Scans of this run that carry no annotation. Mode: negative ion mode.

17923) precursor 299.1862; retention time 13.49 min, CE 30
<mz_array>299.1888 217.0038 87.0088 73.0298 67.9969 59.0139</mz_array>
<intensity_array>100 68 47 32 30 65</intensity_array>

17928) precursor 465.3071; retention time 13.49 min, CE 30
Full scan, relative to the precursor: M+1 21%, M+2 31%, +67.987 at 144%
<mz_array>426.7440 405.2865 364.6993 159.1884 125.1016 115.0529 103.9571 59.0139</mz_array>
<intensity_array>30 38 30 29 31 28 28 100</intensity_array>

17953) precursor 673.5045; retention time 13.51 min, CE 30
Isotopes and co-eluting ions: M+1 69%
<mz_array>312.7235 225.1860 108.7419 93.8313</mz_array>
<intensity_array>24 100 24 23</intensity_array>

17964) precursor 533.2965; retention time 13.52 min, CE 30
<mz_array>120.3301 112.0091 93.3167 59.0138</mz_array>
<intensity_array>42 41 36 100</intensity_array>

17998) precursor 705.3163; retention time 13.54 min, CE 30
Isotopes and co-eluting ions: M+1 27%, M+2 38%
<mz_array>645.2932 629.2631 561.2020 526.5461 151.1574</mz_array>
<intensity_array>100 78 80 68 68</intensity_array>

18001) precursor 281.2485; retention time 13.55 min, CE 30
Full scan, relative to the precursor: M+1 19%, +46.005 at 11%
<mz_array>281.2486 237.1856</mz_array>
<intensity_array>100 1</intensity_array>

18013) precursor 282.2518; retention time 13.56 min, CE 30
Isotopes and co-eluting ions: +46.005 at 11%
<mz_array>282.2525 211.4951 138.0656 131.5565 107.1508 86.1519</mz_array>
<intensity_array>100 8 7 7 6 7</intensity_array>

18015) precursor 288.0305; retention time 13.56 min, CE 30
<mz_array>228.9794 227.9728 203.9737 185.9629 183.1109 109.0039 59.0138</mz_array>
<intensity_array>4 14 10 7 2 2 100</intensity_array>

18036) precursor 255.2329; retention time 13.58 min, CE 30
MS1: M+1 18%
<mz_array>255.2325 185.1687 174.1010 87.0089 82.8908</mz_array>
<intensity_array>100 1 1 1 1</intensity_array>

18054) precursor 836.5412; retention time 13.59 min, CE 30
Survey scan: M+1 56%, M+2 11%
<mz_array>754.5343 466.2972 465.3030 309.7774 307.2653 306.2529 305.2486 269.2485 267.2352</mz_array>
<intensity_array>23 7 6 5 6 8 100 31 5</intensity_array>

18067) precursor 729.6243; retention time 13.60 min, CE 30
<mz_array>518.7410 300.9119 282.2515 281.2502 279.2328 268.2365 267.2334 253.2176 251.2008 241.1250 130.0145</mz_array>
<intensity_array>10 11 47 45 17 69 100 10 12 12 11</intensity_array>

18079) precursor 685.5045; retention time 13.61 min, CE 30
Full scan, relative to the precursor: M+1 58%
<mz_array>452.7627 173.3569 98.8301 75.4897</mz_array>
<intensity_array>97 100 87 99</intensity_array>

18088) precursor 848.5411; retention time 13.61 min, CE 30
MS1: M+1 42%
<mz_array>766.5381 480.3062 412.8281 304.2364 303.2748 303.2331 297.2678 283.2634 281.2499 152.9969</mz_array>
<intensity_array>18 7 4 4 7 100 4 32 5 4</intensity_array>

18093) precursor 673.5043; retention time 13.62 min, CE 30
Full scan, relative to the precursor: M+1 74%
<mz_array>640.3085 617.0496 402.2993 253.2169 225.1861 87.0086</mz_array>
<intensity_array>60 68 63 64 100 57</intensity_array>

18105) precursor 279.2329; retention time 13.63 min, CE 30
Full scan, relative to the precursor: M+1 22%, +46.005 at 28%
<mz_array>279.2336 94.7316</mz_array>
<intensity_array>100 9</intensity_array>

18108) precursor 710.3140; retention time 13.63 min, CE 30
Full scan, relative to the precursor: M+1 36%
<mz_array>576.9838 560.3172 297.6911 135.8187 96.8693</mz_array>
<intensity_array>100 91 98 90 93</intensity_array>

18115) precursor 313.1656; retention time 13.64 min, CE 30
<mz_array>313.1676 237.2886 190.1020 91.0226 59.0139 50.9618</mz_array>
<intensity_array>52 33 34 40 100 33</intensity_array>

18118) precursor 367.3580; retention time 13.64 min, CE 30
<mz_array>367.3617 320.8450 241.7101 236.6193 150.4077 50.4090</mz_array>
<intensity_array>100 22 19 22 19 18</intensity_array>

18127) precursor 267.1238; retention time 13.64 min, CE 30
<mz_array>64.9445</mz_array>
<intensity_array>100</intensity_array>

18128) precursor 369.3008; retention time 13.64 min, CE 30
<mz_array>369.3035 99.9571 87.9154 59.0139 51.0250</mz_array>
<intensity_array>100 18 20 21 23</intensity_array>

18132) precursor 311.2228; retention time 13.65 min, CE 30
<mz_array>311.2975 311.2589 311.2206</mz_array>
<intensity_array>85 100 65</intensity_array>

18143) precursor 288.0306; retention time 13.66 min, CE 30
<mz_array>232.8053 228.9800 227.9732 203.9726 185.9629 59.0138</mz_array>
<intensity_array>2 4 16 12 7 100</intensity_array>

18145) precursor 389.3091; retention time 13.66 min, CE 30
<mz_array>285.4966 120.6631 67.2392 59.0138</mz_array>
<intensity_array>6 5 5 100</intensity_array>

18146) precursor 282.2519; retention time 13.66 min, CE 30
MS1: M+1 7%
<mz_array>282.2519 231.0252 98.1359 63.0325</mz_array>
<intensity_array>100 8 6 6</intensity_array>

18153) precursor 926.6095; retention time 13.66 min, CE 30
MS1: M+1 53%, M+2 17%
<mz_array>690.4019 333.8723 281.2513 141.0167</mz_array>
<intensity_array>8 7 8 100</intensity_array>

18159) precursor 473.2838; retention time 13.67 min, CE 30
<mz_array>473.2832 87.0089 81.8939 59.0138</mz_array>
<intensity_array>100 12 8 18</intensity_array>

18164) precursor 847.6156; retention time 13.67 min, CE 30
<mz_array>773.5860 559.7760 303.2321 297.2709 296.2692 295.2647 283.2619 282.2535 281.2486 269.2384 268.9902 268.2367 267.2331 263.2987 194.2278 100.8811</mz_array>
<intensity_array>28 15 100 38 64 38 56 44 67 25 16 31 35 15 16 15</intensity_array>

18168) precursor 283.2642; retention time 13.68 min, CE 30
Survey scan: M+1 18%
<mz_array>283.2642 83.0501</mz_array>
<intensity_array>100 1</intensity_array>

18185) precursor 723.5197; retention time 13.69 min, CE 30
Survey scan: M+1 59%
<mz_array>539.2306 420.9942 150.4331 110.5867</mz_array>
<intensity_array>71 80 100 79</intensity_array>

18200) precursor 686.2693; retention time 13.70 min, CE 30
<mz_array>419.8228 259.1589 223.9686 165.8505 158.0389 111.1098</mz_array>
<intensity_array>87 83 88 80 100 88</intensity_array>

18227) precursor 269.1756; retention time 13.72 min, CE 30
<mz_array>269.1784 167.8269</mz_array>
<intensity_array>100 43</intensity_array>

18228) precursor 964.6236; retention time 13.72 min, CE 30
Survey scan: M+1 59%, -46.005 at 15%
<mz_array>919.8762 896.0037 826.4633 622.8277 593.9570 573.3915 567.1647 558.6380 553.0375 518.6182 476.4106 473.5702 414.0288 409.4880 393.2279 378.8386 342.8216 310.0134 305.2486 302.8766 298.8693 293.7846 278.0598 258.9439 241.7248 237.9078 208.2409 205.0900 195.1220 178.0153 159.9039 146.8648 141.0169 133.8457 128.8469 116.0720</mz_array>
<intensity_array>4 4 4 4 4 4 4 4 4 4 5 4 4 4 4 4 4 4 6 4 5 4 4 4 4 4 4 4 4 4 5 4 100 4 4 4</intensity_array>

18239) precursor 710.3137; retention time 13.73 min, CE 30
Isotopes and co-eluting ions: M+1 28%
<mz_array>619.1460 312.9073 161.5482 154.1132 153.4584 78.2563 75.8367</mz_array>
<intensity_array>90 87 100 71 72 75 84</intensity_array>

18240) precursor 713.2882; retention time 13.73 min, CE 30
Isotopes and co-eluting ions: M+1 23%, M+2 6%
<mz_array>333.9625 295.9307 293.8145 278.2218 277.2170 114.1402</mz_array>
<intensity_array>16 14 15 20 100 16</intensity_array>

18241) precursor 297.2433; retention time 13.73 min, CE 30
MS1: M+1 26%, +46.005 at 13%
<mz_array>297.2808 297.2435 297.2065 297.1748</mz_array>
<intensity_array>15 100 4 5</intensity_array>

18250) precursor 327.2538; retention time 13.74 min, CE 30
<mz_array>309.2449 186.0441 110.0635 59.0138</mz_array>
<intensity_array>69 40 39 100</intensity_array>

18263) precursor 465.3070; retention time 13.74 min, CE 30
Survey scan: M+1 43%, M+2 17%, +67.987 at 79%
<mz_array>213.0842 172.1963 71.9682 59.0138</mz_array>
<intensity_array>33 30 30 100</intensity_array>

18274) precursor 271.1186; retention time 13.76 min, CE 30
<mz_array>271.1205 221.7932 213.1501 183.1042 116.9822 94.9401 59.0139</mz_array>
<intensity_array>100 30 36 33 31 31 50</intensity_array>

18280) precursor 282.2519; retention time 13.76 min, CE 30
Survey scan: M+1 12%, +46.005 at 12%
<mz_array>282.2518 253.9257 155.8033 58.4160 55.7430 54.6560</mz_array>
<intensity_array>100 7 6 7 7 7</intensity_array>

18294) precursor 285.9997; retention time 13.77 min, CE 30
<mz_array>183.9371 177.0436 59.0139</mz_array>
<intensity_array>35 28 100</intensity_array>

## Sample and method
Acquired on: Thermo Orbitrap ID-X Tribrid
Study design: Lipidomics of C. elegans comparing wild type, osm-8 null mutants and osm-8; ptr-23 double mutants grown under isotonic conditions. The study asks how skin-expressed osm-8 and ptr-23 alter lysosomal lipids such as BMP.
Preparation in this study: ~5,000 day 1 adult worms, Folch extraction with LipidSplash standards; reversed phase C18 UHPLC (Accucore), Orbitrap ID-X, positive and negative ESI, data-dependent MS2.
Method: negative mode lipidomics, C18
Run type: pooled QC
This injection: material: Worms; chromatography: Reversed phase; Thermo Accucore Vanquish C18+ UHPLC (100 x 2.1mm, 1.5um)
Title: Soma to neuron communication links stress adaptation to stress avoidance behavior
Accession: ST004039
